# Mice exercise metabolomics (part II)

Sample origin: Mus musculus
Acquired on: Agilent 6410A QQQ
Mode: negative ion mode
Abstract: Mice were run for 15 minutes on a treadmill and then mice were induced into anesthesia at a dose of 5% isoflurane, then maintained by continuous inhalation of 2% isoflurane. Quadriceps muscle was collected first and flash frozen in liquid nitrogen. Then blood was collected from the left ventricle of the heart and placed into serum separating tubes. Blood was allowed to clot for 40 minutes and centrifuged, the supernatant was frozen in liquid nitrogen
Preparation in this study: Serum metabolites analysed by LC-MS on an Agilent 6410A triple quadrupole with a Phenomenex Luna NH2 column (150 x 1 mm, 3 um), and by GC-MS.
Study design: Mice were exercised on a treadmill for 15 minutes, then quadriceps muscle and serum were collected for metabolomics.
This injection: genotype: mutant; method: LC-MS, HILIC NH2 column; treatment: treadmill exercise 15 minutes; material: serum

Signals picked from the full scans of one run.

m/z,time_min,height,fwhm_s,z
642.558,1.98,1.0e3,13,-
759.561,1.98,1.0e3,13,-
637.521,1.98,1.0e3,7,-
715.560,1.98,9.1e2,15,-
902.525,1.98,8.9e2,14,-
616.513,1.98,8.6e2,10,-
672.479,1.98,8.3e2,9,-
695.469,1.98,7.9e2,9,-
798.644,2.00,3.7e3,10,1
705.573,2.00,3.6e3,10,-
834.578,2.00,3.6e3,12,1
832.593,2.00,3.2e3,13,1
751.459,2.00,2.6e3,13,-
437.282,2.00,2.6e3,16,1
673.492,2.00,2.6e3,13,1
697.498,2.00,2.4e3,9,1
413.291,2.00,2.3e3,19,1
758.570,2.00,2.2e3,13,-
812.662,2.00,1.8e3,11,1
638.570,2.00,1.8e3,15,-
639.534,2.00,1.8e3,14,1
671.488,2.00,1.7e3,17,1
634.614,2.00,1.6e3,13,1
809.644,2.00,1.6e3,10,-
413.340,2.00,1.6e3,25,-
719.470,2.00,1.6e3,17,1
658.566,2.00,1.5e3,12,-
329.247,2.00,1.5e3,12,-
667.559,2.00,1.3e3,11,-
459.322,2.00,1.2e3,11,-
637.511,2.00,1.1e3,11,-
580.343,2.00,1.1e3,18,1
715.569,2.00,1.1e3,6,-
368.318,2.00,1.0e3,16,-
277.123,2.00,1.0e3,18,-
645.498,2.00,9.6e2,10,-
596.527,2.02,3.7e3,15,-
810.678,2.02,2.8e3,11,1
751.474,2.02,2.5e3,14,-
648.628,2.02,2.4e3,13,1
364.358,2.02,2.4e3,12,1
426.355,2.02,2.3e3,22,-
574.484,2.02,1.9e3,15,-
908.606,2.02,1.8e3,10,-
303.232,2.02,1.7e3,9,-
474.224,2.02,1.7e3,27,-
586.496,2.02,1.4e3,19,-
753.473,2.02,9.8e2,8,-
811.529,2.02,9.0e2,8,-
906.596,2.02,8.4e2,9,-
447.269,2.02,7.9e2,11,-
694.634,2.03,3.7e3,14,1
334.311,2.03,3.0e3,12,1
670.588,2.03,2.9e3,13,1
350.307,2.03,2.9e3,22,-
418.325,2.03,2.1e3,13,-
898.490,2.03,1.3e3,27,-
860.608,2.03,1.2e3,10,-
618.524,2.03,1.2e3,13,-
436.289,2.03,1.2e3,16,-
123.012,2.03,1.0e3,24,-
644.503,2.03,1.0e3,14,-
754.554,2.03,9.7e2,11,-
310.226,2.03,8.5e2,11,-
241.217,2.03,7.9e2,14,-
669.561,2.03,7.9e2,11,-
352.323,2.05,2.8e3,18,1
227.201,2.05,1.8e3,20,-
409.239,2.05,9.7e2,16,-
710.440,2.05,9.3e2,9,-
732.540,2.05,8.8e2,11,-
684.427,2.05,8.6e2,7,-
644.592,2.07,1.3e3,11,-
428.338,2.07,1.2e3,25,-
901.532,2.07,8.1e2,9,-
214.180,2.07,7.9e2,27,-
263.116,2.08,1.0e3,8,-
265.111,2.08,9.6e2,17,-
800.533,2.08,8.7e2,8,-
253.094,2.10,2.9e3,20,-
222.100,2.10,8.2e2,14,-
155.071,2.17,9.0e2,18,-
195.811,2.18,2.0e3,29,-
176.045,2.18,1.2e3,26,-
242.178,2.18,9.3e2,5,-
239.063,2.23,1.8e3,13,-
313.088,2.23,1.3e3,30,-
900.502,2.25,1.1e3,19,-
165.041,2.27,1.5e3,21,-
223.028,2.27,1.5e3,31,-
242.175,2.27,8.4e2,8,-
726.543,2.27,8.0e2,9,-
249.034,2.28,7.8e2,10,-
129.092,2.30,1.6e3,28,-
421.143,2.32,1.8e3,35,-
285.102,2.32,1.3e3,24,-
740.500,2.33,8.3e2,16,-
199.168,2.35,1.1e3,31,-
826.541,2.35,1.0e3,8,-
211.130,2.37,1.6e3,6,-
277.060,2.37,1.1e3,30,-
388.824,2.37,8.9e2,14,-
449.174,2.37,8.7e2,36,-
423.143,2.38,8.4e2,19,-
115.076,2.40,2.6e3,28,-
249.034,2.40,9.6e2,8,-
352.857,2.40,8.5e2,22,-
144.062,2.42,1.3e3,15,-
388.819,2.42,1.1e3,37,-
134.895,2.42,1.1e3,13,-
354.853,2.42,8.2e2,18,-
143.108,2.43,3.2e3,23,-
390.820,2.43,1.1e3,17,-
124.008,2.43,8.7e2,15,-
122.043,2.45,9.7e2,32,-
277.122,2.47,9.8e2,15,-
603.314,2.48,3.1e3,7,-
684.599,2.48,2.0e3,13,-
487.376,2.48,1.7e3,10,1
653.523,2.48,1.7e3,11,-
271.156,2.48,1.5e3,5,-
373.303,2.48,1.2e3,10,-
675.493,2.48,1.1e3,13,-
703.526,2.48,9.0e2,8,-
824.554,2.50,3.9e3,6,-
799.646,2.50,3.8e3,6,-
826.550,2.50,3.8e3,8,1
781.564,2.50,3.8e3,8,-
552.318,2.50,3.4e3,6,1
878.590,2.50,3.4e3,7,1
828.566,2.50,2.3e3,8,-
579.341,2.50,2.3e3,8,-
830.584,2.50,2.1e3,8,-
233.154,2.50,1.8e3,6,-
647.453,2.50,1.6e3,6,-
856.576,2.50,1.3e3,6,-
253.216,2.50,9.5e2,15,-
654.538,2.50,9.1e2,9,-
630.491,2.50,8.0e2,7,-
852.546,2.52,3.9e3,10,-
822.562,2.52,3.5e3,8,-
854.551,2.52,2.3e3,7,-
880.567,2.52,2.2e3,8,-
832.587,2.52,1.8e3,5,-
856.553,2.52,1.2e3,9,-
835.613,2.53,3.4e3,9,-
860.637,2.53,1.7e3,7,1
863.653,2.55,3.1e3,8,-
332.060,2.55,9.3e2,9,-
758.512,2.57,3.6e3,5,1
303.233,2.57,1.3e3,7,-
732.497,2.58,3.2e3,5,1
822.533,2.58,1.6e3,4,-
846.486,2.58,1.3e3,9,-
848.497,2.60,2.2e3,8,-
712.510,2.60,2.0e3,7,1
807.557,2.60,1.8e3,4,-
241.083,2.60,9.5e2,10,-
688.493,2.62,2.3e3,6,1
690.507,2.62,1.8e3,8,1
672.498,2.62,1.6e3,8,-
674.512,2.63,1.2e3,9,-
844.591,2.65,2.3e3,9,-
869.596,2.65,1.2e3,7,-
871.680,2.65,8.0e2,8,-
154.948,2.67,1.6e3,49,-
530.302,2.68,2.7e3,20,1
263.047,2.70,1.3e3,17,-
784.495,2.72,1.0e3,6,-
263.051,2.73,1.0e3,10,-
265.040,2.73,7.9e2,15,-
261.057,2.75,1.3e3,10,-
498.931,2.77,9.7e2,6,-
534.264,2.77,9.1e2,5,-
231.044,2.77,8.6e2,13,-
744.950,2.77,7.8e2,22,-
172.958,2.78,2.6e3,64,-
261.061,2.80,1.3e3,7,-
870.564,2.80,1.2e3,14,1
558.330,2.80,8.6e2,22,-
223.082,2.80,7.9e2,5,-
737.591,2.82,2.9e3,10,1
556.326,2.82,1.1e3,10,-
694.956,2.82,1.1e3,50,-
752.557,2.82,1.0e3,9,-
134.073,2.82,8.3e2,15,-
112.052,2.83,2.9e3,20,-
843.534,2.83,2.8e3,4,-
844.560,2.83,1.5e3,15,1
723.537,2.83,1.4e3,7,-
869.553,2.83,1.4e3,7,-
733.488,2.83,1.0e3,6,-
489.277,2.85,2.4e3,11,-
861.581,2.85,1.4e3,9,-
780.591,2.85,1.1e3,12,-
709.555,2.85,1.1e3,7,1
231.048,2.85,8.6e2,8,-
227.066,2.85,8.0e2,8,-
235.182,2.87,2.2e3,31,-
824.564,2.87,1.1e3,6,-
254.098,2.87,9.8e2,27,-
286.106,2.87,9.2e2,23,-
803.577,2.87,8.7e2,15,-
687.503,2.87,7.9e2,6,-
797.546,2.88,1.6e3,7,-
823.572,2.88,1.3e3,9,-
199.170,2.88,1.3e3,18,-
644.961,2.88,1.2e3,26,-
848.506,2.88,1.1e3,8,-
229.049,2.90,2.1e3,37,-
828.611,2.90,8.2e2,5,-
263.051,2.92,1.2e3,6,-
866.564,2.95,2.6e3,31,1
538.267,2.95,1.8e3,9,1
893.635,2.95,8.8e2,23,1
598.210,2.97,1.6e3,7,-
528.304,2.97,1.5e3,8,-
778.557,2.97,1.1e3,12,-
594.962,2.97,9.6e2,44,-
244.069,2.97,8.6e2,11,-
582.237,2.98,3.8e3,9,1
327.233,2.98,3.0e3,10,1
502.293,2.98,1.2e3,10,-
544.966,2.98,1.1e3,43,-
1049.564,2.98,9.8e2,6,1
386.824,2.98,8.1e2,21,-
151.060,3.00,1.2e3,12,-
271.085,3.00,1.0e3,18,-
876.620,3.00,9.0e2,8,1
460.283,3.00,8.8e2,7,-
715.497,3.02,3.2e3,9,1
799.549,3.02,2.3e3,9,1
231.041,3.02,9.9e2,13,-
395.257,3.02,8.2e2,11,-
862.608,3.03,2.7e3,10,1
886.609,3.03,2.7e3,9,1
801.562,3.03,1.2e3,14,-
225.079,3.03,8.4e2,13,-
834.574,3.05,1.8e3,10,1
321.210,3.05,1.3e3,8,-
241.217,3.05,1.1e3,26,-
231.047,3.05,9.9e2,15,-
287.162,3.07,2.2e3,32,-
163.062,3.07,1.5e3,46,-
381.240,3.07,1.2e3,9,-
494.969,3.07,1.1e3,27,-
906.635,3.08,3.4e3,12,1
263.117,3.08,2.1e3,34,-
759.521,3.08,1.3e3,12,-
381.246,3.08,1.1e3,15,-
337.206,3.08,1.1e3,7,-
430.976,3.08,9.9e2,18,-
831.490,3.08,7.9e2,10,-
807.498,3.10,2.2e3,6,-
735.515,3.10,1.5e3,10,-
244.066,3.10,1.3e3,17,-
831.507,3.10,7.8e2,8,1
223.084,3.12,1.3e3,28,-
307.195,3.12,1.2e3,8,-
803.464,3.12,7.9e2,8,-
806.524,3.13,3.5e3,7,1
904.619,3.13,1.7e3,12,1
450.265,3.13,1.1e3,6,-
480.970,3.13,1.0e3,25,-
367.229,3.13,9.4e2,15,-
743.495,3.15,2.6e3,10,-
878.602,3.15,2.5e3,10,1
733.502,3.15,2.4e3,10,1
395.390,3.17,1.3e3,11,-
717.485,3.17,1.2e3,5,-
222.097,3.17,1.1e3,11,-
263.053,3.17,8.5e2,11,-
693.471,3.18,3.0e3,9,1
793.534,3.18,2.0e3,17,-
444.973,3.18,1.2e3,25,-
380.976,3.18,1.0e3,18,-
248.045,3.18,8.8e2,12,-
707.487,3.18,8.8e2,9,-
213.123,3.20,1.0e3,7,-
309.174,3.22,1.8e3,9,-
353.208,3.22,1.8e3,9,1
271.081,3.22,9.6e2,7,-
199.038,3.22,8.9e2,28,-
850.564,3.23,1.6e3,10,1
230.987,3.23,1.4e3,47,-
868.561,3.23,1.2e3,10,-
244.070,3.23,1.1e3,11,-
286.103,3.23,8.0e2,26,-
865.573,3.25,2.3e3,25,-
868.572,3.25,1.4e3,21,-
465.303,3.25,1.3e3,15,-
349.206,3.25,1.3e3,10,-
383.352,3.25,1.2e3,9,-
394.976,3.25,1.0e3,16,-
641.462,3.25,8.9e2,11,-
136.071,3.25,8.5e2,29,-
381.375,3.25,8.4e2,12,-
822.544,3.27,1.5e3,13,-
250.145,3.27,1.1e3,9,-
263.114,3.27,1.1e3,10,-
583.266,3.27,8.5e2,5,-
367.358,3.28,3.5e3,10,1
767.542,3.28,1.8e3,14,-
817.536,3.28,1.5e3,19,-
330.978,3.28,1.3e3,28,-
260.074,3.28,1.1e3,20,-
353.341,3.28,1.0e3,17,-
509.217,3.28,9.0e2,7,-
178.065,3.28,8.9e2,21,-
794.541,3.30,2.3e3,20,1
151.062,3.30,1.1e3,20,-
282.041,3.30,1.0e3,8,-
134.074,3.32,2.0e3,31,-
261.058,3.32,1.6e3,37,-
768.533,3.32,1.2e3,8,-
238.085,3.32,1.0e3,27,-
848.505,3.32,8.4e2,15,-
569.253,3.33,2.9e3,11,1
219.046,3.33,1.1e3,17,-
193.060,3.35,2.6e3,26,-
274.056,3.35,1.4e3,24,-
383.142,3.35,1.3e3,9,1
399.119,3.35,1.0e3,9,-
417.074,3.35,9.4e2,23,-
765.550,3.35,8.7e2,9,-
258.075,3.37,3.2e3,24,-
249.034,3.37,2.5e3,42,-
365.342,3.37,2.2e3,11,1
180.990,3.37,1.4e3,23,-
151.061,3.37,1.3e3,22,-
143.040,3.37,8.9e2,7,-
197.808,3.38,2.1e3,24,-
253.090,3.38,1.5e3,9,-
260.070,3.38,1.1e3,18,-
821.544,3.38,9.7e2,10,-
344.980,3.38,9.0e2,11,-
794.952,3.38,8.2e2,55,-
339.326,3.40,2.9e3,14,-
555.239,3.40,2.4e3,12,-
176.046,3.40,2.1e3,102,-
272.056,3.40,1.4e3,20,-
366.114,3.40,1.0e3,14,-
271.086,3.40,9.8e2,28,-
177.040,3.40,8.7e2,6,-
805.489,3.40,8.3e2,7,-
367.106,3.42,3.4e3,12,1
280.983,3.42,1.5e3,21,-
644.958,3.42,9.8e2,21,-
183.012,3.43,2.9e3,16,-
165.077,3.43,1.6e3,56,-
222.099,3.43,1.5e3,36,-
251.132,3.43,1.3e3,17,-
134.895,3.45,2.4e3,23,-
369.125,3.45,2.1e3,10,1
130.993,3.45,1.6e3,26,-
736.518,3.45,8.9e2,12,-
434.238,3.45,8.1e2,9,-
242.078,3.47,1.7e3,33,-
195.811,3.47,1.6e3,49,-
141.018,3.48,1.4e3,60,-
312.294,3.48,1.3e3,9,-
219.044,3.48,1.2e3,29,-
199.805,3.48,1.1e3,27,-
705.992,3.48,7.8e2,22,-
275.168,3.50,9.4e2,12,-
967.513,3.52,2.6e3,16,1
312.299,3.52,2.1e3,15,-
535.343,3.52,1.1e3,8,-
323.169,3.52,8.7e2,13,-
261.061,3.52,8.1e2,4,-
335.295,3.53,1.2e3,10,-
383.319,3.53,9.7e2,14,-
499.365,3.55,2.8e3,15,1
362.238,3.55,1.4e3,12,-
923.563,3.55,1.4e3,18,-
237.117,3.55,9.7e2,19,-
323.294,3.55,9.2e2,8,-
386.241,3.55,8.0e2,6,-
357.279,3.57,2.9e3,10,-
223.102,3.57,1.3e3,12,-
298.283,3.58,1.2e3,16,-
983.487,3.58,8.4e2,22,1
333.278,3.60,3.7e3,10,-
199.171,3.62,1.0e3,21,-
364.214,3.63,3.2e3,15,-
367.233,3.63,1.7e3,10,-
319.244,3.63,8.8e2,7,-
960.487,3.65,1.2e3,37,-
961.486,3.67,1.1e3,38,-
253.091,3.67,8.4e2,7,-
899.566,3.68,3.4e3,22,1
967.523,3.68,1.6e3,10,-
85.030,3.70,1.1e3,46,-
509.316,3.72,8.8e2,19,-
895.532,3.73,2.1e3,21,1
312.170,3.73,9.7e2,12,-
507.300,3.75,2.0e3,12,1
197.810,3.75,1.0e3,12,-
897.549,3.77,1.7e3,20,1
463.328,3.77,1.2e3,10,1
